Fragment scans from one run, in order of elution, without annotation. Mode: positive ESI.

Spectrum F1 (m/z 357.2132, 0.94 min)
Mass | rel. int. (%)
70.067 | 17
84.083 | 10
86.098 | 7
110.073 | 5
115.086 | 7
129.101 | 15
130.051 | 32
147.076 | 80
183.147 | 11
227.102 | 9
244.129 | 100
245.135 | 13

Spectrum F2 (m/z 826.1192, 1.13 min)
Mass | rel. int. (%)
146.060 | 2
188.071 | 36
189.073 | 4
205.097 | 13
622.029 | 100
623.032 | 15
624.032 | 2

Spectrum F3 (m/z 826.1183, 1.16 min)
Mass | rel. int. (%)
146.060 | 2
188.071 | 34
189.074 | 6
205.098 | 12
622.029 | 100
623.031 | 15
624.034 | 3

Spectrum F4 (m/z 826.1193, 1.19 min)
Mass | rel. int. (%)
188.071 | 32
189.076 | 3
205.097 | 10
622.029 | 100
623.029 | 13

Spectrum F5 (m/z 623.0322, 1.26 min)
Mass | rel. int. (%)
125.992 | 4
289.944 | 6
331.955 | 10
333.949 | 4
351.960 | 6
353.955 | 4
393.970 | 17
413.976 | 11
415.972 | 11
455.986 | 15
457.983 | 5
475.994 | 17
477.988 | 33
478.987 | 4
540.006 | 83
541.007 | 9
558.016 | 27
623.032 | 100

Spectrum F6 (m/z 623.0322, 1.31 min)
Mass | rel. int. (%)
287.948 | 4
289.944 | 4
291.939 | 4
329.960 | 4
331.954 | 9
351.960 | 6
373.963 | 3
393.971 | 18
413.976 | 13
415.972 | 11
455.987 | 14
457.983 | 4
475.994 | 16
477.989 | 28
478.989 | 3
540.006 | 81
541.010 | 10
558.016 | 28
559.020 | 4
623.032 | 100

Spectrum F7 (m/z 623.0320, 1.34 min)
Mass | rel. int. (%)
289.945 | 4
331.953 | 8
333.949 | 4
351.961 | 6
393.969 | 16
413.976 | 9
415.972 | 9
455.986 | 14
457.982 | 5
475.993 | 14
477.989 | 28
540.005 | 76
541.009 | 10
558.017 | 24
559.021 | 4
623.032 | 100

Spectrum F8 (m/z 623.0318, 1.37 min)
Mass | rel. int. (%)
289.944 | 5
331.953 | 8
351.960 | 7
393.970 | 15
395.967 | 4
413.976 | 11
415.973 | 12
455.987 | 15
457.982 | 4
475.995 | 17
477.990 | 29
478.990 | 4
540.005 | 81
541.009 | 9
558.017 | 28
559.020 | 4
623.033 | 100

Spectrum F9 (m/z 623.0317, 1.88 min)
Mass | rel. int. (%)
289.943 | 5
291.940 | 4
331.954 | 8
351.960 | 5
353.956 | 4
393.971 | 16
413.975 | 12
415.972 | 11
455.989 | 11
457.984 | 4
475.994 | 16
477.989 | 29
478.983 | 4
540.006 | 74
541.009 | 11
558.016 | 27
623.032 | 100

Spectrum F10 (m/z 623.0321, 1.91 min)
Mass | rel. int. (%)
289.944 | 4
291.939 | 4
331.954 | 9
351.960 | 5
353.956 | 4
393.971 | 16
413.978 | 11
415.972 | 11
455.987 | 15
457.982 | 5
475.994 | 16
477.988 | 32
540.006 | 78
541.011 | 8
558.018 | 25
559.019 | 4
623.032 | 100

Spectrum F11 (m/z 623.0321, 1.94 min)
Mass | rel. int. (%)
287.948 | 4
289.944 | 4
331.954 | 8
351.959 | 6
353.956 | 4
393.971 | 15
395.965 | 3
413.977 | 12
415.971 | 12
455.987 | 15
457.984 | 4
475.994 | 18
477.989 | 32
478.986 | 4
540.006 | 86
541.010 | 10
558.017 | 27
559.017 | 4
623.032 | 100

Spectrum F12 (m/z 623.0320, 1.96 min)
Mass | rel. int. (%)
289.943 | 5
331.952 | 7
351.958 | 6
393.971 | 15
413.976 | 9
415.971 | 12
455.988 | 13
457.983 | 4
475.994 | 18
477.989 | 26
540.006 | 75
541.007 | 9
558.015 | 25
623.032 | 100

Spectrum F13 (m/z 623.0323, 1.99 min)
Mass | rel. int. (%)
289.943 | 5
329.957 | 4
331.954 | 9
351.960 | 7
373.964 | 3
393.970 | 17
395.966 | 4
413.977 | 11
415.973 | 11
455.988 | 12
457.983 | 5
475.994 | 15
477.989 | 31
540.006 | 80
541.009 | 10
558.017 | 30
559.021 | 4
623.032 | 100

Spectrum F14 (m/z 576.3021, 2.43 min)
Mass | rel. int. (%)
70.066 | 5
110.072 | 8
155.091 | 9
217.119 | 44
218.126 | 6
235.120 | 13
245.129 | 9
249.098 | 5
266.125 | 21
314.171 | 100
315.172 | 16
331.161 | 11
363.178 | 25
405.723 | 8
419.720 | 15
420.222 | 6
428.214 | 20
484.735 | 13
485.239 | 8
500.238 | 9
573.315 | 11
576.300 | 13

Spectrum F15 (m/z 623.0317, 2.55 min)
Mass | rel. int. (%)
289.944 | 4
331.953 | 8
351.960 | 5
353.955 | 4
393.971 | 16
395.967 | 4
413.976 | 9
415.972 | 12
455.988 | 14
457.985 | 5
475.995 | 16
477.989 | 30
478.984 | 4
540.005 | 78
541.007 | 9
558.017 | 26
559.018 | 4
623.032 | 100

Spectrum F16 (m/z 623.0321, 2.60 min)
Mass | rel. int. (%)
289.943 | 4
331.953 | 9
351.961 | 8
353.955 | 4
393.969 | 18
395.967 | 4
413.976 | 11
415.973 | 10
455.988 | 14
457.984 | 4
475.994 | 20
477.989 | 28
540.006 | 81
541.009 | 11
558.015 | 25
559.019 | 4
623.032 | 100

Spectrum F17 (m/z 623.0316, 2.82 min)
Mass | rel. int. (%)
229.154 | 4
289.943 | 4
331.952 | 7
351.962 | 6
393.970 | 14
413.977 | 9
415.971 | 8
455.988 | 12
457.985 | 5
475.993 | 14
477.989 | 27
540.005 | 70
541.008 | 9
558.016 | 24
623.032 | 100

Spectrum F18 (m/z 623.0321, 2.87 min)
Mass | rel. int. (%)
244.129 | 4
289.942 | 4
331.954 | 8
351.961 | 6
393.970 | 16
413.975 | 9
415.972 | 9
455.985 | 14
457.982 | 4
475.991 | 15
477.990 | 24
540.006 | 74
541.011 | 10
558.017 | 24
623.032 | 100

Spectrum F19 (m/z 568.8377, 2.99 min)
Mass | rel. int. (%)
70.066 | 8
129.102 | 7
133.061 | 5
198.125 | 2
213.087 | 13
226.119 | 19
227.122 | 3
230.114 | 100
231.117 | 11
243.138 | 2
329.181 | 3
339.203 | 12
340.205 | 2
356.222 | 2
468.245 | 21
469.248 | 6
553.334 | 3
566.366 | 2

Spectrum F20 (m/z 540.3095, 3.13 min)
Mass | rel. int. (%)
70.066 | 8
86.098 | 8
126.055 | 3
141.103 | 3
155.118 | 11
183.114 | 9
183.149 | 6
195.112 | 4
200.140 | 53
201.124 | 12
211.145 | 7
215.139 | 100
216.143 | 13
228.134 | 10
230.115 | 5
308.197 | 12
316.187 | 8
391.234 | 7
409.246 | 10
426.269 | 5
537.303 | 14
538.307 | 3

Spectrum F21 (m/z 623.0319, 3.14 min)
Mass | rel. int. (%)
70.067 | 6
127.086 | 6
155.082 | 20
217.134 | 25
229.155 | 73
245.129 | 20
286.176 | 35
289.944 | 6
331.955 | 10
337.225 | 5
383.230 | 79
393.971 | 14
413.977 | 9
415.972 | 10
455.987 | 14
475.994 | 16
477.991 | 30
530.298 | 9
540.006 | 82
541.010 | 9
558.016 | 26
623.032 | 100

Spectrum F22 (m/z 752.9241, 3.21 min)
Mass | rel. int. (%)
215.139 | 100
216.142 | 12
226.119 | 15
229.156 | 11
230.112 | 5
308.198 | 6
316.187 | 14
340.161 | 32
425.251 | 12
453.247 | 29
454.248 | 7
522.267 | 10
537.303 | 11
540.277 | 9
620.339 | 7
625.366 | 7
635.351 | 15
636.342 | 13
638.351 | 30
639.352 | 9
653.362 | 44
654.365 | 15

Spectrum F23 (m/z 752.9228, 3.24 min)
Mass | rel. int. (%)
70.067 | 8
215.139 | 100
216.141 | 8
226.120 | 17
229.153 | 8
230.113 | 7
316.187 | 20
340.162 | 36
357.191 | 8
425.249 | 13
453.248 | 29
454.247 | 9
522.269 | 9
537.299 | 12
540.279 | 10
620.340 | 8
635.350 | 11
636.338 | 10
638.349 | 28
639.360 | 8
653.362 | 35
654.363 | 18

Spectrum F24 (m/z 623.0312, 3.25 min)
Mass | rel. int. (%)
229.154 | 8
331.953 | 7
351.961 | 5
353.956 | 4
383.230 | 8
393.970 | 14
413.975 | 9
415.973 | 12
455.986 | 10
457.982 | 4
475.993 | 16
477.989 | 27
540.005 | 78
541.010 | 10
558.017 | 28
623.032 | 100

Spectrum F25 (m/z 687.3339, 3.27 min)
Mass | rel. int. (%)
70.067 | 6
120.081 | 3
167.082 | 5
183.149 | 4
184.107 | 3
185.093 | 3
189.086 | 5
212.103 | 17
213.108 | 3
217.082 | 17
229.155 | 100
230.158 | 13
288.119 | 13
309.146 | 7
343.199 | 6
440.251 | 24
441.251 | 5
516.212 | 3
534.219 | 15
535.221 | 5
601.258 | 3
647.305 | 6

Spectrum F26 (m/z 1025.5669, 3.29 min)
Mass | rel. int. (%)
197.128 | 6
245.114 | 5
342.181 | 10
344.181 | 8
455.264 | 13
472.241 | 5
486.269 | 7
554.332 | 11
555.332 | 6
583.324 | 39
584.327 | 13
653.402 | 6
654.399 | 7
682.392 | 41
683.396 | 17
781.461 | 27
782.464 | 15
827.430 | 70
828.431 | 36
829.435 | 11
926.499 | 8
1025.567 | 100

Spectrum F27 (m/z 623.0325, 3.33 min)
Mass | rel. int. (%)
289.942 | 5
329.958 | 4
331.952 | 7
351.959 | 6
393.971 | 15
413.978 | 9
415.972 | 10
455.987 | 13
457.987 | 5
475.993 | 16
477.989 | 27
540.005 | 78
541.007 | 9
558.015 | 26
559.019 | 4
623.031 | 100

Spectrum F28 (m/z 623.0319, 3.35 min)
Mass | rel. int. (%)
289.946 | 5
331.953 | 5
351.960 | 6
393.972 | 15
413.978 | 11
415.972 | 9
455.987 | 15
457.984 | 4
475.993 | 16
477.990 | 30
540.006 | 81
541.009 | 9
558.018 | 25
623.033 | 100

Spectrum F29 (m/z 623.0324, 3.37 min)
Mass | rel. int. (%)
289.944 | 3
331.955 | 9
351.960 | 5
393.971 | 15
413.976 | 13
415.971 | 12
455.988 | 13
457.982 | 6
475.993 | 16
477.989 | 30
478.985 | 4
540.006 | 74
541.009 | 10
558.016 | 26
623.032 | 100

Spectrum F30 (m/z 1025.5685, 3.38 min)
Mass | rel. int. (%)
169.135 | 9
197.127 | 14
344.182 | 12
373.170 | 9
441.247 | 11
454.229 | 16
455.263 | 18
472.238 | 14
554.336 | 15
555.329 | 10
583.329 | 23
584.329 | 28
682.388 | 63
683.400 | 24
684.391 | 10
730.373 | 11
781.455 | 27
827.428 | 67
828.435 | 31
829.449 | 11
926.489 | 26
1025.567 | 100

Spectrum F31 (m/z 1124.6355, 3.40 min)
Mass | rel. int. (%)
342.182 | 8
344.181 | 11
454.230 | 4
455.265 | 13
456.268 | 3
472.241 | 10
472.291 | 4
555.328 | 5
583.324 | 41
584.326 | 14
585.328 | 4
653.402 | 10
654.405 | 4
682.391 | 6
781.461 | 49
782.463 | 23
783.468 | 6
827.429 | 5
926.498 | 100
927.502 | 52
928.504 | 17
1124.635 | 57

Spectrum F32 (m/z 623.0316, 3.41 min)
Mass | rel. int. (%)
289.944 | 5
331.954 | 6
351.960 | 5
393.970 | 16
413.977 | 9
415.973 | 12
455.986 | 16
457.982 | 4
475.994 | 17
477.988 | 29
478.991 | 4
540.007 | 79
541.010 | 9
558.016 | 23
623.032 | 100

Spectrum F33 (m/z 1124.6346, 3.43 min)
Mass | rel. int. (%)
342.181 | 11
344.181 | 10
454.227 | 5
455.266 | 10
472.239 | 10
472.293 | 5
555.329 | 5
583.324 | 43
584.326 | 15
585.326 | 4
653.400 | 7
654.407 | 4
682.394 | 6
781.460 | 44
782.462 | 20
783.464 | 6
827.430 | 6
829.443 | 4
926.499 | 100
927.503 | 46
928.502 | 14
1124.634 | 52

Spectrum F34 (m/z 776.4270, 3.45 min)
Mass | rel. int. (%)
169.136 | 5
197.127 | 8
230.114 | 13
245.113 | 100
246.118 | 11
296.197 | 13
331.161 | 13
342.181 | 6
355.164 | 6
395.264 | 7
397.244 | 5
430.230 | 5
455.266 | 11
472.290 | 5
555.327 | 5
583.324 | 34
584.327 | 13
626.355 | 10
707.407 | 14
708.406 | 7
725.420 | 26
726.425 | 9

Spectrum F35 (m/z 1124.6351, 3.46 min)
Mass | rel. int. (%)
244.132 | 8
342.183 | 12
344.178 | 9
440.247 | 7
454.227 | 9
455.221 | 6
455.265 | 24
472.243 | 12
555.323 | 7
583.325 | 36
584.324 | 13
653.398 | 13
682.385 | 7
781.460 | 63
782.460 | 26
783.460 | 9
827.418 | 8
926.502 | 100
927.421 | 7
927.500 | 54
928.503 | 16
1124.639 | 54

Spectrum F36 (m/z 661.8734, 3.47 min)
Mass | rel. int. (%)
70.066 | 10
101.073 | 4
148.061 | 5
197.128 | 4
199.108 | 5
229.153 | 7
230.117 | 4
245.112 | 100
246.117 | 13
296.201 | 4
298.176 | 10
342.182 | 8
355.165 | 5
397.246 | 13
398.251 | 4
455.269 | 8
496.316 | 18
497.316 | 4
555.336 | 5
583.324 | 21
584.328 | 6
593.366 | 6

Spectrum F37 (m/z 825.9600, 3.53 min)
Mass | rel. int. (%)
199.108 | 14
227.104 | 26
230.115 | 21
247.126 | 7
296.198 | 18
331.161 | 16
344.182 | 100
345.186 | 22
395.267 | 12
430.231 | 7
455.266 | 8
472.241 | 8
583.323 | 40
584.327 | 16
585.326 | 7
608.337 | 7
626.353 | 20
682.394 | 7
707.409 | 23
708.406 | 13
725.420 | 48
726.424 | 23

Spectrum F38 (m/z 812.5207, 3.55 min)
Mass | rel. int. (%)
183.151 | 6
200.139 | 5
215.143 | 7
229.156 | 7
244.132 | 5
245.116 | 5
263.139 | 51
271.140 | 19
308.201 | 4
360.192 | 100
361.195 | 40
362.197 | 7
379.175 | 4
384.224 | 12
459.254 | 5
473.287 | 4
483.290 | 18
484.299 | 5
537.304 | 7
565.340 | 5
582.366 | 15
638.359 | 9

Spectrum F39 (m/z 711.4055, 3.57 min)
Mass | rel. int. (%)
171.116 | 6
199.107 | 19
227.104 | 30
229.117 | 11
229.153 | 8
245.122 | 9
247.128 | 6
296.199 | 7
298.178 | 16
342.181 | 16
344.181 | 100
345.185 | 16
345.712 | 7
369.251 | 8
397.243 | 21
455.261 | 8
468.322 | 9
496.313 | 33
497.310 | 7
583.323 | 34
584.323 | 8
593.366 | 7

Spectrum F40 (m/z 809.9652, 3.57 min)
Mass | rel. int. (%)
195.117 | 4
197.129 | 3
200.138 | 5
228.133 | 3
230.111 | 2
245.112 | 2
263.139 | 27
264.141 | 5
271.136 | 3
308.200 | 2
360.191 | 100
361.195 | 25
362.198 | 3
384.222 | 3
409.246 | 3
459.261 | 3
483.291 | 3
537.295 | 3
582.361 | 3
638.352 | 8
681.434 | 2

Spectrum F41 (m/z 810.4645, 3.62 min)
Mass | rel. int. (%)
183.152 | 5
200.141 | 4
213.128 | 3
229.151 | 3
230.115 | 8
231.117 | 7
245.115 | 12
263.139 | 21
271.140 | 3
360.193 | 100
361.192 | 19
362.193 | 4
383.228 | 4
384.227 | 3
459.260 | 8
483.284 | 4
583.365 | 3
620.333 | 3
638.356 | 7
681.427 | 4

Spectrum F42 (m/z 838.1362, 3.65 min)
Mass | rel. int. (%)
169.134 | 5
217.134 | 6
226.119 | 8
245.113 | 100
246.117 | 11
340.161 | 11
342.182 | 11
344.174 | 5
355.158 | 8
425.253 | 7
453.250 | 7
455.259 | 13
545.805 | 5
555.327 | 8
583.327 | 36
584.327 | 13
625.362 | 5
635.350 | 10
653.363 | 15
654.366 | 11
827.430 | 11
828.444 | 8

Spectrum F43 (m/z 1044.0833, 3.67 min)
Mass | rel. int. (%)
245.114 | 100
246.118 | 10
247.119 | 6
342.185 | 4
355.164 | 5
373.173 | 5
409.242 | 4
455.266 | 10
583.324 | 32
584.332 | 13
620.338 | 3
638.346 | 4
639.351 | 6
682.381 | 3
810.403 | 3
827.429 | 44
828.435 | 20
829.441 | 7
866.456 | 4
1032.596 | 8
1033.613 | 4

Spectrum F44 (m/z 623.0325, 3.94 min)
Mass | rel. int. (%)
125.992 | 4
287.949 | 4
289.944 | 6
291.938 | 4
331.955 | 7
351.958 | 7
353.954 | 4
393.971 | 19
395.967 | 4
413.977 | 10
415.973 | 11
455.987 | 16
457.982 | 5
475.994 | 18
477.989 | 32
540.006 | 84
541.009 | 9
558.017 | 30
559.019 | 4
623.033 | 100

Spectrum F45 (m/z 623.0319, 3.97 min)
Mass | rel. int. (%)
289.945 | 6
290.929 | 4
329.959 | 4
331.954 | 8
351.961 | 6
353.956 | 4
393.971 | 15
413.977 | 11
415.971 | 13
455.987 | 14
457.984 | 5
475.991 | 15
477.989 | 29
478.989 | 4
540.006 | 87
541.008 | 9
558.017 | 23
559.019 | 4
623.032 | 100

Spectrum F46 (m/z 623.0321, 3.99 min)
Mass | rel. int. (%)
289.944 | 7
290.928 | 4
291.938 | 4
329.957 | 4
331.953 | 9
351.962 | 6
353.956 | 5
393.971 | 18
413.978 | 10
415.974 | 9
455.988 | 16
457.983 | 4
475.992 | 14
477.989 | 33
540.006 | 81
541.009 | 11
558.016 | 25
559.017 | 4
623.033 | 100

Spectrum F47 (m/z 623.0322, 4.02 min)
Mass | rel. int. (%)
183.149 | 11
206.056 | 5
211.144 | 8
273.135 | 15
287.948 | 4
289.943 | 5
301.130 | 11
326.207 | 4
331.952 | 8
351.960 | 8
393.971 | 18
413.977 | 11
415.973 | 12
455.987 | 15
457.983 | 5
475.994 | 19
477.989 | 33
540.006 | 89
541.010 | 11
558.016 | 30
559.022 | 4
623.032 | 100

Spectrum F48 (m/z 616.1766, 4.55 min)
Mass | rel. int. (%)
398.244 | 4
498.150 | 3
540.002 | 1
543.152 | 1
555.168 | 3
556.174 | 1
557.164 | 39
558.168 | 15
559.166 | 3
572.147 | 1
614.182 | 6
616.177 | 100

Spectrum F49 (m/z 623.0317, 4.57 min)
Mass | rel. int. (%)
269.937 | 4
289.943 | 6
331.955 | 8
351.961 | 4
373.963 | 3
393.972 | 17
413.977 | 9
415.972 | 8
455.988 | 14
457.981 | 4
475.993 | 17
477.988 | 27
540.006 | 72
541.009 | 10
558.016 | 28
623.033 | 100

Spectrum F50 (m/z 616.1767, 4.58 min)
Mass | rel. int. (%)
398.244 | 2
399.241 | 1
455.989 | 1
498.150 | 3
540.004 | 1
555.164 | 3
556.172 | 1
557.163 | 35
558.164 | 14
559.165 | 3
572.149 | 2
573.153 | 1
614.183 | 7
616.177 | 100

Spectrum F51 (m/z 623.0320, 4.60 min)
Mass | rel. int. (%)
125.993 | 4
331.956 | 8
351.961 | 7
353.955 | 5
393.969 | 18
413.975 | 8
415.972 | 11
455.986 | 14
457.984 | 5
475.993 | 15
477.991 | 30
478.990 | 4
540.005 | 78
541.009 | 9
558.016 | 21
559.020 | 4
623.032 | 100

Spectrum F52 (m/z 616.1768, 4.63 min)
Mass | rel. int. (%)
398.246 | 1
498.153 | 3
540.007 | 2
555.164 | 2
557.163 | 38
558.167 | 15
559.168 | 3
572.153 | 3
573.164 | 2
614.177 | 6
616.177 | 100

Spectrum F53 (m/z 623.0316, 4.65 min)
Mass | rel. int. (%)
287.947 | 4
289.943 | 4
331.953 | 9
351.957 | 6
353.957 | 4
373.964 | 4
393.970 | 19
413.976 | 10
415.971 | 10
455.987 | 15
457.980 | 5
475.992 | 16
477.990 | 28
540.006 | 78
541.008 | 10
558.016 | 26
623.032 | 100

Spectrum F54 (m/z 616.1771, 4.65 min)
Mass | rel. int. (%)
398.244 | 1
475.997 | 1
485.141 | 1
498.156 | 2
527.148 | 1
540.007 | 1
543.143 | 1
544.151 | 1
555.166 | 4
556.173 | 1
557.163 | 39
558.015 | 1
558.166 | 16
559.176 | 4
572.146 | 4
573.154 | 1
586.166 | 1
614.176 | 8
616.178 | 100

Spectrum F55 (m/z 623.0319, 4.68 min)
Mass | rel. int. (%)
287.948 | 4
331.953 | 7
351.961 | 5
393.971 | 16
413.975 | 9
415.972 | 10
455.987 | 12
457.982 | 5
475.993 | 18
477.990 | 22
540.005 | 75
541.006 | 10
558.015 | 23
623.032 | 100

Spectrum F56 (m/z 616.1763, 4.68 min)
Mass | rel. int. (%)
475.988 | 2
477.997 | 1
498.152 | 2
513.134 | 1
526.154 | 1
528.166 | 1
540.008 | 2
555.166 | 2
557.164 | 41
558.167 | 16
559.173 | 3
560.190 | 1
569.232 | 1
572.150 | 10
573.158 | 3
586.161 | 2
614.170 | 10
616.177 | 100

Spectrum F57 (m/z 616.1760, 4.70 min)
Mass | rel. int. (%)
141.017 | 1
498.159 | 2
499.153 | 1
528.153 | 2
540.003 | 3
554.144 | 2
555.181 | 2
556.170 | 1
557.164 | 41
558.015 | 2
558.165 | 9
559.173 | 4
572.151 | 12
573.152 | 3
586.179 | 2
614.167 | 10
616.177 | 100

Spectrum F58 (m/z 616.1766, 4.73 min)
Mass | rel. int. (%)
477.983 | 2
498.146 | 2
528.162 | 4
540.007 | 2
555.160 | 1
556.176 | 2
557.162 | 34
558.169 | 14
559.166 | 4
572.151 | 15
573.151 | 8
574.145 | 2
586.170 | 3
587.163 | 2
614.164 | 10
616.176 | 100

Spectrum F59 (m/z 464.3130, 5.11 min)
Mass | rel. int. (%)
120.965 | 5
145.998 | 5
155.010 | 3
339.289 | 17
340.292 | 5
401.248 | 9
402.248 | 2
419.253 | 100
420.257 | 29
421.270 | 3
462.288 | 5

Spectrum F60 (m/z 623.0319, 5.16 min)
Mass | rel. int. (%)
289.943 | 6
291.938 | 4
331.955 | 8
333.948 | 4
351.960 | 6
393.970 | 13
413.977 | 11
415.972 | 9
455.987 | 16
457.983 | 5
475.993 | 17
477.989 | 30
540.005 | 81
541.009 | 10
558.016 | 26
559.017 | 5
623.032 | 100

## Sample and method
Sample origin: Escherichia coli
Acquired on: impact HD
Extract: methanol-water (4:1)
Strain: BL21
Title: Akkermansia muciniphila BGC cloned vector
Tags: Gut microbiome, Akkermansia muciniphila
